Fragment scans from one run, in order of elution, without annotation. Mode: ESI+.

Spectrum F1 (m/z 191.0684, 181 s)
Big peaks [over 30%]: 138.066 | Mid-size peaks [10 to 30%]: 123.041; 110.070 | Small peaks [up to 10%]: 147.094; 109.042; 91.056; 83.063

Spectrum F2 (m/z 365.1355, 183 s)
Big peaks [over 30%]: 195.087 | Mid-size peaks [10 to 30%]: 196.091; 138.063 | Small peaks [up to 10%]: 365.139; 302.994; 195.061; 181.078; 149.025; 97.067

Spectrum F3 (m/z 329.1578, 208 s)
Big peaks [over 30%]: 149.059 | Mid-size peaks [10 to 30%]: 123.079; 105.034 | Small peaks [up to 10%]: 181.084; 123.039

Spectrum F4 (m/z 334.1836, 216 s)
Big peaks [over 30%]: 149.059 | Mid-size peaks [10 to 30%]: 150.063; 105.035 | Small peaks [up to 10%]: 221.119; 106.038

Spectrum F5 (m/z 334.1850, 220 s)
Big peaks [over 30%]: 149.059 | Mid-size peaks [10 to 30%]: 150.063; 105.034 | Small peaks [up to 10%]: 261.111; 165.088

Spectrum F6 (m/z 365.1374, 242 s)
Big peaks [over 30%]: 195.086 | Mid-size peaks [10 to 30%]: 365.134; 138.066 | Small peaks [up to 10%]: 209.074; 181.085; 149.022; 123.122

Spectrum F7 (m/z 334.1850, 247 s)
Big peaks [over 30%]: 149.059 | Mid-size peaks [10 to 30%]: 150.063; 105.033 | Small peaks [up to 10%]: 195.087; 137.094; 106.035; 79.023

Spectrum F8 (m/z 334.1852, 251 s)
Big peaks [over 30%]: 149.060; 105.034 | Mid-size peaks [10 to 30%]: 150.062 | Small peaks [up to 10%]: 277.144; 195.086; 125.094; 123.082

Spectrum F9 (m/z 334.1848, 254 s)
Big peaks [over 30%]: 149.059; 105.034 | Mid-size peaks [10 to 30%]: 150.063 | Small peaks [up to 10%]: 195.088; 131.067; 123.080; 113.058

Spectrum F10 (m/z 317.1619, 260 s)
Big peaks [over 30%]: 149.059; 105.035 | Mid-size peaks [10 to 30%]: 150.064 | Small peaks [up to 10%]: 257.251; 197.132; 183.105; 123.079; 105.072; 97.067

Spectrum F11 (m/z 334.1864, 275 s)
Big peaks [over 30%]: 149.059 | Mid-size peaks [10 to 30%]: 150.064; 105.034 | Small peaks [up to 10%]: 106.038

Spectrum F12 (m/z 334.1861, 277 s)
Big peaks [over 30%]: 149.059 | Mid-size peaks [10 to 30%]: 150.063; 105.033 | Small peaks [up to 10%]: 187.111; 162.960; 131.071; 127.076; 123.079; 113.060; 109.063; 99.045; 97.063; 95.084

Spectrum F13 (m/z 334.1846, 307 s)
Big peaks [over 30%]: 149.059 | Mid-size peaks [10 to 30%]: 150.064; 105.033 | Small peaks [up to 10%]: 223.092; 123.079; 113.059

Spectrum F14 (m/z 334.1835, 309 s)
Big peaks [over 30%]: 149.059 | Mid-size peaks [10 to 30%]: 150.063; 105.034 | Small peaks [up to 10%]: 249.145; 165.088; 139.111; 123.081; 107.089; 106.038; 97.064

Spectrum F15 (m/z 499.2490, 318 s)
Big peaks [over 30%]: 195.088 | Mid-size peaks [10 to 30%]: 197.077; 181.083; 137.056; 123.041 | Small peaks [up to 10%]: 311.147; 309.169; 309.133; 295.158; 295.114; 283.116; 271.113; 267.116; 255.119; 253.107; 251.124; 239.092; 237.109; 235.131; 221.080; 209.075; 196.096; 193.081; 183.062; 179.106; 179.069; 139.072; 138.067

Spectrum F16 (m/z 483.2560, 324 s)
Big peaks [over 30%]: 195.087 | Mid-size peaks [10 to 30%]: 196.092; 181.082 | Small peaks [up to 10%]: 481.245; 357.143; 297.133; 295.113; 293.169; 293.131; 281.139; 279.112; 267.123; 237.108; 235.130; 209.078; 197.076; 193.083; 179.063; 177.086; 155.071; 153.091; 138.064; 137.055; 123.078; 123.042; 97.063

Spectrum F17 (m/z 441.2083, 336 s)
Big peaks [over 30%]: 195.089 | Mid-size peaks [10 to 30%]: 237.108; 197.083; 137.057; 123.042; 121.063 | Small peaks [up to 10%]: 311.150; 309.169; 267.120; 255.118; 251.123; 251.058; 209.079; 196.088; 193.083; 181.083; 179.068; 177.087; 153.053; 138.060; 137.096; 135.116; 113.059; 95.050

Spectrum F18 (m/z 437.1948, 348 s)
Big peaks [over 30%]: 437.194; 195.088 | Small peaks [up to 10%]: 435.221; 277.138; 251.125; 249.113; 207.064; 196.088; 193.082; 181.087; 165.049; 138.068; 137.055; 131.071; 123.079; 123.040; 121.061; 99.044; 97.065

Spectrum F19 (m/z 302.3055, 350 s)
Big peaks [over 30%]: 302.305 | Mid-size peaks [10 to 30%]: 284.294; 106.085 | Small peaks [up to 10%]: 258.279; 145.100; 123.082; 121.103; 109.103; 88.073

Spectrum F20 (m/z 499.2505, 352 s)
Big peaks [over 30%]: 195.087 | Mid-size peaks [10 to 30%]: 237.111; 196.089; 181.083; 137.059; 123.042 | Small peaks [up to 10%]: 499.247; 367.172; 309.166; 295.152; 267.121; 255.121; 251.126; 235.095; 223.089; 209.079; 207.097; 197.079; 187.147; 179.104; 179.064; 177.087; 165.051; 139.076; 138.068; 123.083; 121.062; 99.045

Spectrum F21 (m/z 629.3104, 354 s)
Big peaks [over 30%]: 195.087 | Mid-size peaks [10 to 30%]: 313.160; 253.102; 237.110; 196.088; 139.074; 137.056; 123.042 | Small peaks [up to 10%]: 627.342; 351.174; 339.140; 327.141; 311.183; 311.146; 267.119; 255.120; 239.092; 223.094; 209.076; 197.081; 181.085; 179.104; 179.068; 138.066; 123.081; 121.063; 99.043; 97.066

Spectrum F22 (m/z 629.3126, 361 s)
Big peaks [over 30%]: 195.089; 123.042 | Mid-size peaks [10 to 30%]: 311.146; 267.120; 253.138; 237.109; 197.077; 181.083; 137.057 | Small peaks [up to 10%]: 627.311; 343.170; 325.162; 307.149; 295.147; 283.109; 255.117; 253.108; 239.124; 223.099; 211.097; 209.078; 196.089; 193.084; 183.066; 175.028; 166.061; 138.067; 97.064

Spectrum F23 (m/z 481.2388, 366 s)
Big peaks [over 30%]: 195.087 | Mid-size peaks [10 to 30%]: 237.112; 209.077; 196.089; 181.083; 123.041 | Small peaks [up to 10%]: 363.177; 295.154; 293.169; 293.139; 291.155; 266.109; 253.139; 251.125; 251.090; 249.111; 235.129; 221.114; 211.096; 197.077; 196.069; 193.085; 191.102; 183.061; 164.084; 123.081; 119.087

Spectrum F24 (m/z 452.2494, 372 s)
Big peaks [over 30%]: 195.088 | Mid-size peaks [10 to 30%]: 196.088; 193.079; 179.106 | Small peaks [up to 10%]: 397.186; 291.156; 251.123; 237.105; 223.099; 209.081; 191.072; 181.085; 141.091; 138.062; 137.056; 123.040; 121.063; 97.066

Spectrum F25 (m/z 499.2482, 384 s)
Big peaks [over 30%]: 195.086; 123.042 | Mid-size peaks [10 to 30%]: 499.253; 255.118; 237.108; 197.079; 196.091; 181.084; 137.059; 121.063; 97.066 | Small peaks [up to 10%]: 497.273; 341.143; 295.146; 295.118; 267.116; 253.104; 251.124; 235.128; 223.091; 211.094; 193.084; 185.078; 175.026; 139.073; 138.065; 124.041; 123.081

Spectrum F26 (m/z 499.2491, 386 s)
Big peaks [over 30%]: 195.088 | Mid-size peaks [10 to 30%]: 237.110; 223.093; 196.093; 193.084; 181.085; 123.042 | Small peaks [up to 10%]: 409.119; 369.160; 311.146; 309.168; 295.147; 294.170; 283.122; 277.105; 267.122; 255.118; 251.130; 209.078; 197.079; 193.121; 179.064; 169.087; 165.052; 153.051; 138.068; 137.057; 121.062

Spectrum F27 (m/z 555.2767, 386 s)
Big peaks [over 30%]: 195.087 | Mid-size peaks [10 to 30%]: 196.091; 123.041 | Small peaks [up to 10%]: 555.283; 369.186; 311.143; 295.149; 279.117; 277.135; 267.119; 253.141; 253.102; 251.123; 237.112; 209.077; 197.079; 193.080; 193.037; 181.084; 165.053; 163.072; 138.067; 137.057; 123.080

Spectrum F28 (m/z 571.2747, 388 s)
Big peaks [over 30%]: 195.087; 123.041 | Mid-size peaks [10 to 30%]: 251.127; 197.076; 193.080; 181.085; 137.055; 123.079 | Small peaks [up to 10%]: 327.140; 325.163; 323.142; 311.145; 269.134; 267.120; 261.107; 255.117; 253.138; 237.110; 223.096; 221.112; 211.092; 209.076; 207.098; 196.090; 179.071; 163.070; 153.050; 97.066

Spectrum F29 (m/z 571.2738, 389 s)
Big peaks [over 30%]: 195.087 | Mid-size peaks [10 to 30%]: 181.083; 137.059; 123.041 | Small peaks [up to 10%]: 571.276; 381.191; 351.178; 325.162; 311.144; 309.121; 255.121; 254.110; 253.106; 251.125; 237.113; 235.133; 211.095; 209.077; 205.080; 197.081; 196.092; 193.084; 179.066; 175.028; 139.076; 138.061; 123.083; 121.062

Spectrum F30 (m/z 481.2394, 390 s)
Big peaks [over 30%]: 195.087 | Mid-size peaks [10 to 30%]: 251.124; 196.088; 138.066; 137.058; 123.081; 123.041 | Small peaks [up to 10%]: 481.233; 479.228; 365.177; 293.139; 289.181; 265.107; 255.125; 237.108; 235.095; 223.095; 209.082; 191.066; 181.082; 113.063

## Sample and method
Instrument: maXis
Sample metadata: run type: blank
Data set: Rat Pelvic Floor Muscles Test Dataset Upload 2
MassIVE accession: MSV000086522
